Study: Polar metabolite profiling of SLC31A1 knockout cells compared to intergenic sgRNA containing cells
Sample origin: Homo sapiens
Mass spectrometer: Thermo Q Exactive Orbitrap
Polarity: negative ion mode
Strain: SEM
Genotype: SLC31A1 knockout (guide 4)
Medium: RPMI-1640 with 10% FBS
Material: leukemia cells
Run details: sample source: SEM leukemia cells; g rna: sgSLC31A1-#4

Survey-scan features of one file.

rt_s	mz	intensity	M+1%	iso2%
696	262.025	8.5e5	15	35
696	206.031	8.1e5	-	-
696	134.975	7.4e5	-	-
696	76.012	2.8e5	-	-
696	391.032	2.5e5	-	-
696	319.011	2.3e5	-	-
696	140.981	2.2e5	-	-
696	558.989	2.1e5	-	-
696	178.983	1.9e5	-	-
696	188.020	1.8e5	-	-
697	262.950	2.0e6	-	-
697	101.005	9.8e5	-	-
697	314.948	6.6e5	-	-
697	202.004	6.6e5	-	-
697	144.995	6.5e5	-	-
697	158.014	6.1e5	-	-
697	470.972	5.3e5	-	-
697	219.032	4.7e5	-	-
697	239.004	3.7e5	-	-
697	252.947	2.8e5	-	-
697	174.970	2.7e5	-	-
697	404.938	2.7e5	-	-
697	74.001	2.5e5	-	-
697	375.038	2.5e5	-	-
697	333.026	2.0e5	-	-
697	260.986	1.9e5	-	-
698	236.971	8.7e5	-	-
698	270.958	7.3e5	-	-
698	116.983	4.3e5	-	-
698	382.956	3.1e5	-	-
698	218.960	3.0e5	-	-
698	100.008	2.5e5	-	-
698	193.981	2.4e5	-	-
698	339.057	2.3e5	-	-
698	349.003	2.1e5	-	-
698	340.928	1.9e5	-	-
699	118.995	1.5e6	-	-
699	277.001	1.0e6	-	-
699	119.033	8.2e5	-	-
699	119.005	4.6e5	-	-
699	336.076	3.1e5	-	-
699	276.004	2.7e5	-	-
699	212.953	2.0e5	-	-
700	118.965	5.8e5	-	-
700	436.915	3.2e5	-	-
700	293.032	2.5e5	-	-
700	118.962	2.3e5	-	-
700	359.073	1.8e5	-	-
703	335.073	1.9e6	-	-
703	258.025	2.7e5	-	-
703	364.021	2.1e5	-	-
703	350.042	2.0e5	-	-
703	198.062	1.9e5	-	-
703	364.033	1.7e5	-	-
703	115.076	1.7e5	-	-
704	201.004	1.1e6	-	-
704	264.072	2.5e5	-	-
704	228.051	2.3e5	-	-
704	269.041	1.8e5	-	-
704	229.959	1.7e5	-	-
705	245.030	8.2e5	-	-
705	212.020	5.2e5	-	-
705	134.047	3.6e5	-	-
705	348.057	3.0e5	-	-
705	292.067	2.9e5	-	-
705	291.053	2.9e5	-	-
705	125.995	2.6e5	-	-
705	127.999	1.9e5	-	-
706	87.009	8.0e5	-	-
706	300.036	6.8e5	-	-
706	365.017	5.9e5	-	-
706	197.977	4.6e5	-	-
706	265.056	2.7e5	-	-
706	153.992	1.8e5	-	-
706	359.062	1.6e5	-	-
707	424.041	2.0e6	-	-
707	336.025	1.2e6	-	-
707	343.031	6.7e5	-	-
707	394.031	4.0e5	-	-
707	272.041	3.4e5	-	-
707	290.051	3.4e5	-	-
707	252.999	3.3e5	-	-
707	439.034	3.1e5	-	-
707	278.052	3.1e5	-	-
707	440.998	2.9e5	-	-
707	153.990	2.4e5	-	-
707	304.067	2.1e5	-	-
708	313.004	1.9e6	-	-
708	395.027	1.8e6	10	-
708	381.048	1.4e6	14	-
708	267.036	1.2e6	-	-
708	345.046	1.0e6	15	-
708	367.032	5.2e5	-	-
708	312.008	4.5e5	-	-
708	168.981	4.5e5	-	-
708	353.053	3.9e5	-	-
708	301.057	3.8e5	-	-
708	380.052	3.7e5	-	-
708	375.057	3.1e5	-	-
708	417.052	2.7e5	-	-
